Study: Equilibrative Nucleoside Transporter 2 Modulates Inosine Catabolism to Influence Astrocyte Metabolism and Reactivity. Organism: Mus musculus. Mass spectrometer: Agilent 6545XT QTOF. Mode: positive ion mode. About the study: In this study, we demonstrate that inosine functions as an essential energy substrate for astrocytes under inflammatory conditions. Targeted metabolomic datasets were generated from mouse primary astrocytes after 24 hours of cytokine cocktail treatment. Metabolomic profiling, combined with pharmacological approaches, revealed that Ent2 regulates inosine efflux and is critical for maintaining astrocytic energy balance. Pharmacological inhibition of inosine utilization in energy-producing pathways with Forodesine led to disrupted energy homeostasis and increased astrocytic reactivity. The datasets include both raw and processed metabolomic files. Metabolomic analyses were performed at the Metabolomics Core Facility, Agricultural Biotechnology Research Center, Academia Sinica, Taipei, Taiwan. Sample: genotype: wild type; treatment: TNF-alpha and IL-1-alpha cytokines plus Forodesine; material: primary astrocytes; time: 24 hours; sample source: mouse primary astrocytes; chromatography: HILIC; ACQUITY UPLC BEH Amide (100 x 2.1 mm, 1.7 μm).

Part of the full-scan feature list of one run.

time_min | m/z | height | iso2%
0.11 | 126.022 | 2.8e2 | -
0.14 | 195.138 | 3.5e2 | -
0.14 | 127.074 | 3.4e2 | -
0.14 | 115.076 | 3.2e2 | -
0.15 | 81.913 | 2.6e2 | -
0.17 | 97.065 | 9.2e2 | -
0.17 | 124.076 | 5.7e2 | -
0.17 | 101.060 | 3.5e2 | -
0.17 | 449.357 | 3.4e2 | -
0.18 | 217.103 | 3.3e2 | -
0.19 | 78.956 | 2.6e2 | -
0.21 | 94.065 | 3.0e2 | -
0.22 | 146.925 | 2.5e2 | -
0.22 | 306.856 | 2.7e2 | -
0.24 | 84.964 | 2.9e2 | -
0.25 | 79.054 | 3.3e2 | -
0.26 | 109.064 | 3.7e2 | -
0.27 | 115.076 | 3.1e2 | -
0.32 | 169.087 | 3.7e2 | -
0.32 | 126.021 | 3.0e2 | -
0.33 | 449.358 | 3.1e2 | -
0.34 | 146.926 | 3.6e2 | -
0.35 | 96.080 | 3.5e2 | -
0.35 | 195.138 | 3.1e2 | -
0.37 | 247.003 | 2.8e2 | -
0.38 | 183.102 | 3.8e2 | -
0.41 | 123.091 | 3.4e2 | -
0.44 | 184.180 | 2.9e2 | -
0.47 | 82.065 | 3.4e2 | -
0.47 | 101.060 | 3.5e2 | -
0.47 | 153.091 | 3.0e2 | -
0.48 | 125.071 | 4.9e2 | -
0.48 | 195.138 | 3.3e2 | -
0.49 | 483.413 | 2.6e2 | -
0.50 | 123.055 | 3.6e2 | -
0.51 | 425.362 | 4.1e2 | -
0.52 | 306.857 | 2.6e2 | -
0.52 | 110.096 | 6.0e2 | -
0.52 | 247.002 | 3.8e2 | -
0.53 | 81.913 | 2.9e2 | -
0.53 | 127.074 | 2.8e2 | -
0.55 | 115.076 | 3.0e2 | -
0.56 | 119.087 | 3.2e2 | -
0.57 | 97.065 | 7.9e2 | -
0.57 | 140.002 | 3.8e2 | -
0.57 | 251.982 | 3.0e2 | -
0.58 | 169.087 | 3.0e2 | -
0.58 | 78.956 | 2.7e2 | -
0.59 | 82.065 | 3.2e2 | -
0.59 | 180.978 | 3.0e2 | -
0.61 | 95.060 | 3.2e2 | -
0.61 | 152.107 | 2.9e2 | -
0.62 | 101.008 | 3.3e2 | -
0.63 | 247.003 | 3.8e2 | -
0.63 | 112.076 | 3.5e2 | -
0.63 | 425.362 | 2.9e2 | -
0.63 | 181.124 | 2.6e2 | -
0.64 | 124.076 | 7.2e2 | -
0.64 | 109.101 | 3.2e2 | -
0.65 | 184.180 | 2.8e2 | -
0.66 | 123.055 | 3.3e2 | -
0.67 | 115.076 | 3.0e2 | -
0.68 | 127.075 | 3.6e2 | -
0.69 | 169.086 | 3.2e2 | -
0.69 | 157.975 | 2.7e2 | -
0.69 | 217.104 | 2.6e2 | -
0.71 | 153.138 | 3.7e2 | -
0.71 | 79.054 | 3.0e2 | -
0.71 | 142.035 | 3.7e2 | -
0.71 | 146.926 | 3.4e2 | -
0.71 | 169.133 | 3.1e2 | -
0.73 | 447.343 | 3.6e2 | -
0.75 | 81.913 | 3.1e2 | -
0.75 | 70.066 | 2.9e2 | -
0.76 | 112.076 | 3.0e2 | -
0.76 | 101.008 | 3.0e2 | -
0.76 | 109.064 | 3.9e2 | -
0.76 | 184.181 | 3.0e2 | -
0.77 | 112.095 | 4.1e2 | -
0.77 | 109.101 | 3.8e2 | -
0.77 | 251.981 | 3.0e2 | -
0.78 | 99.044 | 3.8e2 | -
0.78 | 125.025 | 3.6e2 | -
0.78 | 123.055 | 3.4e2 | -
0.78 | 195.139 | 2.7e2 | -
0.78 | 180.979 | 2.6e2 | -
0.79 | 79.054 | 2.8e2 | -
0.80 | 675.260 | 9.6e2 | -
0.80 | 97.065 | 6.7e2 | -
0.81 | 637.304 | 1.2e3 | -
0.81 | 659.285 | 9.7e2 | -
0.81 | 752.402 | 5.4e2 | -
0.81 | 686.356 | 1.1e3 | -
0.81 | 391.284 | 3.9e2 | -
0.81 | 121.101 | 3.8e2 | -
0.81 | 702.213 | 3.2e2 | -
0.82 | 502.315 | 1.2e3 | -
0.82 | 149.045 | 9.7e2 | -
0.82 | 281.050 | 9.4e2 | -
0.82 | 207.032 | 8.7e2 | -
0.82 | 445.118 | 8.4e2 | -
0.82 | 167.055 | 8.4e2 | -
0.82 | 485.289 | 8.0e2 | -
0.82 | 628.193 | 7.1e2 | -
0.82 | 480.156 | 7.0e2 | -
0.82 | 389.111 | 6.3e2 | -
0.83 | 91.054 | 8.0e2 | -
0.84 | 281.138 | 1.2e3 | -
0.84 | 485.964 | 1.1e3 | -
0.84 | 489.959 | 7.2e2 | -
0.84 | 107.086 | 5.8e2 | -
0.84 | 295.118 | 5.1e2 | -
0.84 | 142.122 | 4.4e2 | -
0.85 | 288.289 | 1.1e3 | -
0.85 | 251.999 | 1.1e3 | -
0.85 | 719.929 | 1.0e3 | -
0.85 | 604.944 | 9.5e2 | -
0.85 | 1074.870 | 8.7e2 | -
0.85 | 838.908 | 8.2e2 | -
0.85 | 725.920 | 7.6e2 | -
0.85 | 840.905 | 7.2e2 | -
0.85 | 959.885 | 6.3e2 | -
0.85 | 606.941 | 6.2e2 | -
0.85 | 602.947 | 6.1e2 | -
0.85 | 1072.873 | 5.4e2 | -
0.85 | 1078.865 | 3.6e2 | -
0.86 | 955.890 | 7.6e2 | -
0.86 | 387.192 | 7.1e2 | -
0.86 | 1076.867 | 5.7e2 | -
0.86 | 1193.850 | 3.2e2 | -
0.86 | 842.902 | 4.4e2 | -
0.86 | 836.911 | 3.1e2 | -
0.87 | 138.127 | 3.5e2 | -
0.87 | 1191.853 | 3.3e2 | -
0.89 | 332.330 | 5.7e2 | -
0.91 | 142.035 | 4.9e2 | -
0.92 | 957.888 | 8.2e2 | -
0.92 | 428.284 | 7.9e2 | -
0.92 | 384.259 | 7.7e2 | -
0.92 | 472.310 | 5.5e2 | -
0.92 | 245.136 | 4.5e2 | -
0.93 | 388.254 | 1.1e3 | -
0.93 | 432.279 | 1.1e3 | -
0.93 | 273.166 | 8.4e2 | -
0.93 | 476.305 | 8.3e2 | -
0.93 | 372.976 | 8.2e2 | -
0.93 | 253.997 | 6.6e2 | -
0.93 | 520.332 | 6.1e2 | -
0.93 | 564.357 | 5.5e2 | -
0.93 | 139.123 | 4.8e2 | -
0.94 | 344.227 | 9.2e2 | -
0.94 | 349.183 | 4.8e2 | -
0.94 | 101.008 | 4.4e2 | -
0.94 | 172.133 | 4.2e2 | -
0.95 | 124.025 | 1.1e3 | -
0.96 | 305.157 | 1.1e3 | -
0.96 | 82.998 | 1.1e3 | -
0.96 | 124.076 | 5.2e2 | -
0.96 | 143.018 | 4.7e2 | -
0.96 | 163.959 | 3.3e2 | -
0.96 | 104.107 | 1.0e3 | -
0.96 | 158.996 | 3.5e2 | -
0.97 | 194.117 | 1.1e3 | -
0.97 | 141.110 | 5.0e2 | -
0.97 | 179.937 | 3.1e2 | -
0.98 | 104.071 | 3.6e2 | -
0.98 | 118.122 | 3.6e2 | -
0.99 | 138.910 | 3.6e2 | -
0.99 | 90.935 | 2.6e2 | -
1.00 | 139.972 | 3.9e2 | -
1.00 | 222.113 | 3.8e2 | -
1.00 | 77.038 | 3.7e2 | -
1.00 | 368.015 | 3.6e2 | -
1.00 | 158.166 | 3.2e2 | -
1.00 | 724.884 | 3.0e2 | -
1.00 | 98.961 | 2.8e2 | -
1.00 | 72.081 | 2.8e2 | -
1.01 | 215.223 | 1.0e3 | -
1.01 | 203.222 | 6.6e2 | -
1.01 | 434.311 | 5.9e2 | -
1.01 | 227.186 | 1.1e3 | -
1.01 | 129.102 | 7.2e2 | -
1.01 | 59.060 | 4.6e2 | -
1.01 | 271.175 | 3.8e2 | -
1.01 | 492.916 | 3.6e2 | -
1.01 | 139.093 | 3.2e2 | -
1.02 | 473.264 | 8.7e2 | -
1.02 | 129.138 | 7.0e2 | -
1.03 | 225.131 | 5.9e2 | -
1.03 | 375.934 | 4.1e2 | -
1.04 | 127.123 | 3.8e2 | -
1.05 | 81.070 | 3.8e2 | -
1.09 | 842.902 | 2.8e2 | -
1.10 | 476.306 | 3.4e2 | -
1.11 | 344.227 | 9.6e2 | -
1.11 | 175.152 | 4.7e2 | -
1.11 | 124.076 | 3.7e2 | -
1.11 | 202.179 | 7.0e2 | -
1.11 | 300.201 | 6.2e2 | -
1.12 | 157.096 | 8.2e2 | -
